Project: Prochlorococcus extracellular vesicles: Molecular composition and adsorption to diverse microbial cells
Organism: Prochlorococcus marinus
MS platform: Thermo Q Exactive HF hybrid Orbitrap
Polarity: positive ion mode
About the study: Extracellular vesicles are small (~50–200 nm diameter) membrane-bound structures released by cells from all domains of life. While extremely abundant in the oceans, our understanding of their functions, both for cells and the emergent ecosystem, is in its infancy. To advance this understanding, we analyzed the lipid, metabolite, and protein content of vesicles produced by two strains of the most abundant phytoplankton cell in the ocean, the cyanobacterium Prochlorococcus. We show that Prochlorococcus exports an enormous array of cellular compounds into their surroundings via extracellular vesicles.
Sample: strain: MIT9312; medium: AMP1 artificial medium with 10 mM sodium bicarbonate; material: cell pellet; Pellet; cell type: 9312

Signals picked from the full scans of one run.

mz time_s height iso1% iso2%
101.060 2 8.8e6 - -
91.055 2 5.5e6 7 -
107.049 2 2.6e6 - -
97.029 2 2.6e6 - -
81.070 2 2.5e6 - -
95.050 2 2.1e6 - -
97.065 2 2.1e6 - -
163.097 2 2.1e6 - -
113.060 2 2.1e6 - -
135.117 2 2.0e6 - -
95.086 2 1.9e6 - -
121.065 2 1.9e6 11 -
107.086 2 1.9e6 9 -
115.112 2 1.7e6 - -
99.044 2 1.6e6 - -
111.081 2 1.4e6 - -
109.101 2 1.4e6 11 -
121.101 2 1.4e6 11 -
139.112 2 1.3e6 10 -
111.044 2 1.3e6 - -
153.127 2 1.2e6 12 -
119.086 2 1.2e6 10 -
93.070 2 1.2e6 - -
105.070 2 1.1e6 - -
123.117 2 1.0e6 11 -
113.096 2 9.8e5 - -
83.086 2 9.2e5 - -
125.096 2 9.1e5 8 -
163.133 2 9.0e5 10 14
109.065 2 8.2e5 - -
123.044 2 7.8e5 7 -
151.112 2 7.5e5 11 -
129.091 2 7.4e5 - -
135.080 3 1.3e6 11 -
127.075 3 1.1e6 - -
123.079 4 3.5e6 - -
124.087 5 1.5e7 6 -
231.116 5 2.9e6 - -
85.040 5 2.5e6 - -
84.056 5 1.8e6 - -
101.071 7 4.2e6 - -
90.092 7 2.2e6 - -
99.056 7 1.8e6 4 -
136.062 7 1.6e6 - -
113.071 7 1.5e6 - -
129.102 7 8.9e5 - -
115.087 7 8.3e5 - -
87.092 8 1.1e7 - -
111.092 8 8.8e6 - -
97.077 8 5.7e6 - -
126.103 8 5.4e6 6 4
85.077 8 1.4e6 5 -
125.071 8 1.3e6 5 -
127.087 8 1.3e6 - -
103.087 8 8.2e5 - -
99.092 8 7.5e5 - -
214.090 11 2.9e6 9 -
118.065 11 8.7e5 - -
94.066 13 8.5e5 - -
144.982 26 1.2e6 5 -
102.128 28 1.7e6 - -
128.954 54 3.2e6 1 -
234.077 64 1.6e6 - -
312.041 101 9.7e5 - -
250.988 104 4.3e6 2 -
265.003 104 1.8e6 3 -
736.512 104 1.0e6 42 13
292.014 104 9.5e5 - -
547.472 104 8.6e5 40 9
239.139 104 8.4e5 15 -
144.927 104 7.9e5 - -
784.523 104 2.0e7 42 13
782.508 104 1.6e7 41 -
780.493 104 1.5e7 43 -
810.539 104 5.7e6 44 -
808.524 104 4.9e6 48 -
812.555 104 4.3e6 41 14
756.493 104 1.8e6 46 13
789.479 104 1.0e6 36 12
806.508 104 9.4e5 44 -
787.463 104 7.6e5 44 -
785.451 104 7.3e5 42 -
205.079 105 4.8e6 12 4
778.477 105 9.6e5 41 -
190.107 107 7.7e5 - -
647.459 111 1.9e7 45 11
869.557 112 9.1e6 61 20
680.480 112 7.6e6 46 11
663.454 112 6.5e6 46 12
809.484 112 5.5e6 55 17
536.438 112 5.3e6 41 8
724.507 112 3.8e6 47 12
891.527 112 3.3e6 63 32
803.560 112 3.2e6 56 16
721.508 112 2.3e6 49 -
552.433 112 8.1e5 54 -
701.410 112 7.8e5 - -
182.140 113 1.2e6 10 -
391.284 114 2.6e6 24 -
735.523 114 1.1e6 43 -
133.076 115 2.5e6 8 -
589.245 118 8.2e5 42 -
316.212 122 9.9e6 17 2
243.183 122 1.0e6 23 -
210.087 124 4.0e6 9 -
207.159 127 1.6e6 10 -
346.222 128 2.3e6 20 3
229.141 128 9.0e5 7 -
171.149 134 1.1e6 10 -
205.079 136 6.3e7 11 4
164.040 136 3.7e6 8 5
172.133 136 1.5e6 10 -
216.196 137 3.0e7 13 1
343.127 139 2.0e6 29 4
476.307 140 1.2e6 29 -
432.281 142 3.1e6 21 4
249.069 142 7.8e5 11 -
243.207 142 7.3e5 12 -
388.254 144 5.1e6 17 3
393.209 144 8.4e5 18 -
272.186 145 9.1e5 17 -
563.266 145 7.6e5 38 9
179.064 146 1.8e7 10 4
344.228 146 8.0e6 15 2
349.183 146 1.6e6 16 -
327.201 146 1.5e6 17 -
248.222 146 1.3e6 13 -
192.160 149 9.6e6 9 -
209.138 149 9.5e5 - -
300.202 150 9.0e6 13 -
283.175 150 5.3e6 13 2
305.157 150 4.3e6 13 -
242.284 150 1.7e6 18 -
207.059 151 7.8e5 10 -
302.196 152 2.0e7 16 2
239.149 153 2.0e7 11 1
209.074 153 9.9e6 11 5
256.175 153 7.7e6 11 5
221.074 154 1.0e7 12 5
261.131 154 9.6e6 10 2
142.117 154 4.2e6 - -
277.105 154 9.8e5 10 -
195.059 154 7.8e5 - -
246.206 155 2.5e7 14 1
147.092 155 9.7e5 - -
114.092 155 2.7e6 8 -
213.033 155 2.1e6 11 -
130.086 155 1.5e6 8 -
195.123 157 7.5e7 8 1
217.105 157 3.3e7 10 -
212.149 157 8.8e6 11 -
128.954 157 4.4e6 - -
233.078 157 2.5e6 - -
321.131 157 1.8e6 20 -
177.112 157 1.4e6 - -
144.927 157 1.1e6 - -
89.060 157 8.2e5 - -
133.076 157 6.7e8 9 -
202.180 157 5.1e8 12 -
102.092 157 5.9e6 5 -
134.073 157 5.2e6 9 -
391.011 157 2.3e6 - -
118.053 157 2.2e6 4 -
245.150 157 1.5e6 - -
118.065 157 1.2e6 - -
393.008 157 1.2e6 - -
267.996 157 1.1e6 - -
244.263 157 1.1e6 22 -
132.068 157 9.0e5 - -
523.163 157 8.4e5 10 -
515.126 157 8.3e5 - -
131.060 157 7.7e5 - -
84.081 157 7.3e5 - -
165.048 158 3.4e7 8 5
402.212 158 7.8e5 - -
327.073 159 2.8e7 17 8
132.102 159 1.1e7 8 -
151.097 159 6.8e6 5 -
168.123 159 2.3e6 6 9
164.040 159 8.4e5 - -
171.113 160 6.5e6 9 -
173.078 160 3.9e6 - -
525.048 160 2.3e6 - -
222.069 160 1.1e6 - -
234.077 162 2.7e6 - -
181.043 164 4.5e6 9 5
180.059 164 9.5e5 - -
149.071 165 1.6e6 8 -
388.018 165 1.4e6 14 -
225.207 165 7.9e5 - -
204.059 165 7.9e5 13 -
83.061 166 7.0e6 - -
391.094 166 7.5e5 - -
119.082 167 1.5e6 - -
103.087 167 1.1e6 - -
312.041 167 8.2e5 - -
102.128 169 1.1e6 - -
85.077 170 1.7e6 - -
182.140 173 1.4e6 - -
158.154 185 3.1e6 10 -
